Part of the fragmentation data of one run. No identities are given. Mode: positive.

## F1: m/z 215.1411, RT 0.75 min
116.0721 999
147.1147 70
166.9585 53
167.0940 78
176.9359 73
215.1391 699

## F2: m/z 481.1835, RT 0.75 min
136.0604 73
144.0688 59
150.0547 54
152.0520 61
155.1194 61
168.0628 56
171.1400 89
196.1137 75
204.0891 59
214.1199 49
215.0778 68
231.0960 68
273.0570 77
275.0680 61
296.1172 52
301.0869 77
302.0734 68
321.1165 61
332.1078 54
338.0556 84
351.3913 73
364.1130 66
364.6534 75
374.8854 56
375.1654 52
387.1751 63
388.0514 56
403.4313 70
420.1208 75
422.2423 63
431.6843 98
463.1754 96
464.1382 49
478.2466 49
479.3447 52
481.1883 999

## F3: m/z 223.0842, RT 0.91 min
75.0442 121
89.0586 45
103.0399 999
104.0417 82
105.0433 55
121.0470 47
121.0995 49
129.1040 88
135.1200 57
147.0222 43
147.0675 72
161.0182 63
177.0757 166
178.1261 129
181.0929 53
204.1088 51
206.1923 53
209.1068 92
219.8783 55
220.0372 43

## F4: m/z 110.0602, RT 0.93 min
87.0090 129
98.0165 63
110.0596 999

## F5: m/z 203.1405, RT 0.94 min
84.0818 108
86.0939 105
114.9680 115
132.1021 999
133.1059 79
136.0737 79
141.9572 85
142.9895 122
145.0915 72
148.0227 105
181.0772 164
192.1248 79
203.1386 394

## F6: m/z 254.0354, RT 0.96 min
114.0569 280
132.0930 292
142.0710 378
151.0632 439
175.1174 999
177.0791 231
177.1125 305
185.9986 378
195.1340 231
209.0997 244
210.0072 780
214.1169 268
232.0525 402
235.1796 317
237.1247 256
241.0523 585
244.9306 305
248.8684 256
252.1469 573

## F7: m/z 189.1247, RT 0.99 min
86.0980 201
87.1017 93
116.9495 98
121.9659 69
126.9682 72
128.1070 66
132.1039 999
133.1036 82
140.0705 58
143.1164 130
144.9836 48
164.9092 66
171.1192 82
179.0407 69
183.1453 66
189.1250 535

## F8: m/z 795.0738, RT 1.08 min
75.0444 61
174.0484 125
176.0595 64
259.0881 64
344.0242 41
362.3379 80
366.8915 43
436.4448 59
438.9430 80
477.9921 59
499.0781 41
531.5124 46
577.2100 73
589.0494 41
601.9620 55
644.0060 999
644.9297 66
645.0034 157
648.6330 66
667.0195 59
684.1244 68
701.7271 43
718.1685 41
720.8464 64
745.9426 52
793.1243 73
793.3214 41

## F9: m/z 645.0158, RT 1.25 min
175.0358 427
217.0904 281
244.9123 224
250.1826 303
290.1661 213
319.9261 292
327.0904 202
330.9694 202
424.8584 314
427.0635 202
443.9772 393
459.9588 292
470.0818 258
494.2452 269
503.5946 370
508.1717 247
522.5374 370
541.5265 258
542.8032 236
545.8135 258
559.2137 314
567.5824 269
591.1200 191
621.9614 292
622.2548 258
625.0317 292
643.2539 180
643.3051 191
645.0145 999

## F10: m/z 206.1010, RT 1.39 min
118.0648 163
130.0681 42
144.0786 73
146.0600 400
147.0631 91
159.0925 102
170.0662 46
188.0712 999
189.0735 105

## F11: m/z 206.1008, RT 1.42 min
115.0575 53
118.0646 121
132.0825 75
142.0664 52
144.0818 90
146.0611 384
159.0925 54
170.0614 58
188.0713 999
189.0741 105

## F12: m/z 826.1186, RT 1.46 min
121.0674 48
156.0556 65
188.0689 174
196.9779 44
205.0993 172
208.9682 50
289.9484 41
294.9479 65
311.0020 57
317.0845 46
331.9076 55
332.0085 44
332.9406 43
391.9957 54
451.3835 72
458.9340 55
475.9789 41
476.9536 44
478.1776 48
478.9414 44
500.7818 41
538.1776 44
545.6786 44
589.2073 52
622.0297 999
622.2236 44
623.0282 65
624.0436 44
629.1516 43
649.1128 41
683.6874 41
698.2485 59
723.2701 55
760.1209 59

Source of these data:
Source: Homo sapiens
Mass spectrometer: maXis impact HD
Material: stool (fecal swab)
Extract: 90% ethanol-water
Method: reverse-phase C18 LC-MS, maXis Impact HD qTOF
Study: American Gut Phase 1 - Metabolomics
